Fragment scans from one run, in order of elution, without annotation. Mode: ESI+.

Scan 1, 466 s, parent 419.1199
strong (>30%): 419.1205
medium (5-30%): 56.9653 89.9656 137.8635 142.9987 153.9939 176.9170 192.9123 194.9275 234.9237 241.7959 284.9753 302.9460 302.9910 317.1774 324.2875 333.1750 377.2238
weak (<5%): 67.0978 73.0040

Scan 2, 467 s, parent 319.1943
strong (>30%): 319.1945
medium (5-30%): 56.9653
weak (<5%): 89.0346 142.0069 311.1230

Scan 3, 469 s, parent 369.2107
strong (>30%): 369.2109
weak (<5%): 56.9654 92.8890 118.8431 149.8463 155.0545 158.0255 199.0670

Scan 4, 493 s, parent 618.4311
strong (>30%): 151.9765 256.0765 336.1746
medium (5-30%): 55.9350 71.9294 72.9376 73.9449 90.9477 113.9767 129.9713 131.9869 133.9664 146.9738 155.9869 165.9716 185.9973 187.9766 238.0657 243.0705 251.0731 252.0817 255.0679 269.0842 270.0903 271.0975 279.1027 284.0714 303.2595 332.1437 334.1604 354.1867 442.0407
weak (<5%): 61.0572

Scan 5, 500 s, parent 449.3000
strong (>30%): 98.9843 155.0108 183.0420
medium (5-30%): 195.8372 338.3568 375.7865
weak (<5%): 129.1734 160.0717

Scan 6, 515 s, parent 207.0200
strong (>30%): 115.9642 133.9748
medium (5-30%): 116.9723 165.9911 184.0018
weak (<5%): 102.9561 113.9638 131.9743 138.9803 142.9746 156.9909 165.1138

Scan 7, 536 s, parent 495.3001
strong (>30%): 495.3009
medium (5-30%): 55.0086 80.0341 104.1072 184.0743 224.0426 331.8213

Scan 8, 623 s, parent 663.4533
strong (>30%): 327.0782 383.1416 439.2032 495.2653 551.3309 607.3946
medium (5-30%): 57.0704 120.0135 199.8694 363.9019 384.1490 496.2704 616.3668

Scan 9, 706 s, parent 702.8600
strong (>30%): 90.9767 158.9642 226.9519
medium (5-30%): 362.9265
weak (<5%): 123.9525 189.0899 284.8098 305.1282 326.8705 327.9316 352.7982 438.2726 474.1509 536.7607

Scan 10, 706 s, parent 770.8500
strong (>30%): 90.9767 158.9643 226.9518
medium (5-30%): 362.9273 430.9156
weak (<5%): 227.9557 294.9388

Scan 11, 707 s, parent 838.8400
strong (>30%): 90.9767 158.9643 226.9518
medium (5-30%): 362.9269 430.9135
weak (<5%): 227.9564 294.9388

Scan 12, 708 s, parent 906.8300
strong (>30%): 90.9767 158.9643 226.9518
medium (5-30%): 362.9268 430.9142
weak (<5%): 227.9546 294.9384 498.9034

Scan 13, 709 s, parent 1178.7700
strong (>30%): 90.9768 158.9643 226.9518
medium (5-30%): 362.9270 430.9136
weak (<5%): 75.8899 91.9811 105.0578 172.8400 217.8021 226.9745 294.9393 376.3196 377.0120 498.9031 758.3837

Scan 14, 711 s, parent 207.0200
strong (>30%): 115.9642 133.9747
medium (5-30%): 116.9719 165.9912 184.0017
weak (<5%): 74.9376 102.9564 113.9636 116.9619 124.0868 134.9716 138.9802 142.9750 156.9908 165.1136

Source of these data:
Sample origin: Mus musculus
MS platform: Q Exactive
Method: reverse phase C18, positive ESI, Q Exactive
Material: colon
Extract: methanol-water (1:1)
Dataset: ABX 3D Mouse Plates 1-16
Tags: 3DMouse
Accession: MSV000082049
